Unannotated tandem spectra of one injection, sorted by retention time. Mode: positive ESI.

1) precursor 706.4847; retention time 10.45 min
99.080  1; 158.966  1; 226.950  4; 305.874  1; 325.215  1; 337.103  1; 362.932  1; 365.137  3; 397.273  1; 430.914  2; 438.799  1; 447.288  1; 669.453  1; 679.445  1; 686.809  2; 687.136  2; 687.468  1; 704.137  1; 704.480  2; 704.833  2; 704.970  1; 706.485  100

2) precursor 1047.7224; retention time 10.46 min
186.122  1; 226.953  2; 389.246  1; 429.287  1; 430.914  1; 763.516  1; 763.558  1; 777.536  1; 803.237  1; 853.579  1; 861.269  1; 1019.221  1; 1023.698  3; 1024.206  6; 1024.265  1; 1024.703  3; 1025.730  2; 1044.242  2; 1045.214  2; 1045.548  1; 1045.747  2; 1047.722  100

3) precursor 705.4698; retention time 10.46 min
158.963  5; 226.951  29; 258.166  3; 306.204  3; 325.220  4; 362.926  7; 365.133  13; 366.143  4; 389.260  6; 430.913  14; 437.278  3; 619.409  5; 686.805  7; 703.527  5; 705.469  100

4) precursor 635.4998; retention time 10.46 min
90.975  22; 101.071  14; 158.963  48; 173.179  7; 226.950  74; 294.939  14; 325.187  6; 337.112  8; 351.232  41; 352.238  20; 353.248  7; 362.928  44; 365.141  8; 430.911  36; 498.900  22; 632.098  18; 632.421  30; 632.523  10; 632.684  7; 632.764  19; 633.433  19; 635.508  100

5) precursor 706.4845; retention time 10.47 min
99.082  1; 115.075  1; 158.962  1; 186.124  1; 226.949  2; 294.942  1; 362.927  1; 365.138  3; 366.143  1; 430.913  2; 431.916  1; 679.463  1; 686.800  2; 687.142  1; 687.476  1; 703.548  1; 703.818  1; 704.156  1; 704.487  2; 704.829  2; 704.959  1; 706.485  100

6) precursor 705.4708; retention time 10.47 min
117.093  4; 158.961  5; 226.950  26; 294.939  4; 306.200  6; 362.927  5; 365.134  19; 366.137  4; 409.265  5; 430.913  14; 447.302  4; 496.326  4; 498.900  4; 563.372  4; 566.877  5; 686.787  4; 686.832  4; 687.138  4; 701.587  4; 702.510  4; 703.831  8; 705.475  100

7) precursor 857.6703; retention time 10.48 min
215.145  2; 226.950  7; 229.146  2; 353.205  2; 386.193  3; 438.288  2; 447.290  3; 496.326  3; 559.532  4; 612.911  4; 670.952  2; 755.383  2; 802.879  3; 803.220  3; 808.693  2; 811.324  2; 853.571  3; 853.614  3; 853.656  4; 854.569  4; 855.634  5; 857.671  100

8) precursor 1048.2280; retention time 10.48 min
226.951  2; 1024.211  3; 1044.225  2; 1044.708  3; 1045.255  5; 1045.742  4; 1046.705  50; 1048.229  100

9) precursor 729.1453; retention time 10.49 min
226.949  4; 685.437  77; 686.439  46; 687.444  13; 688.449  7; 705.376  4; 705.462  12; 705.808  9; 706.147  64; 706.485  100; 706.562  5; 706.820  54; 706.979  4; 707.158  27; 707.501  8; 707.819  7; 725.488  7; 725.593  16; 725.822  4; 726.576  8; 727.469  32; 727.581  12

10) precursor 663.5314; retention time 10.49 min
90.976  6; 150.128  23; 158.960  7; 226.950  46; 252.970  6; 272.182  5; 311.295  7; 351.220  5; 362.929  17; 379.259  96; 380.261  13; 383.131  8; 430.917  6; 552.351  6; 583.383  5; 651.713  9; 660.525  14; 660.596  8; 661.465  5; 661.545  27; 661.958  7; 663.536  100

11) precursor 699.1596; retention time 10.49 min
87.044  21; 117.090  25; 226.951  100; 291.212  18; 362.926  30; 389.242  17; 429.285  18; 430.915  33; 438.796  18; 447.298  19; 467.311  29; 496.327  20; 525.352  23; 554.371  21; 559.512  18; 621.424  18; 695.538  22; 696.143  33; 696.468  41; 696.525  23; 696.801  33; 697.528  23

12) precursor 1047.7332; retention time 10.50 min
226.949  2; 362.927  2; 430.914  1; 621.421  1; 795.553  1; 959.651  1; 960.636  1; 972.192  1; 994.690  1; 996.897  1; 1023.702  1; 1024.199  1; 1024.685  1; 1043.765  1; 1044.232  1; 1044.735  2; 1044.857  1; 1045.246  3; 1045.482  1; 1045.745  4; 1045.931  1; 1047.728  100

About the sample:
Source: Homo sapiens
Instrument: maXis
Material: feces
Project: Danone fermentation study
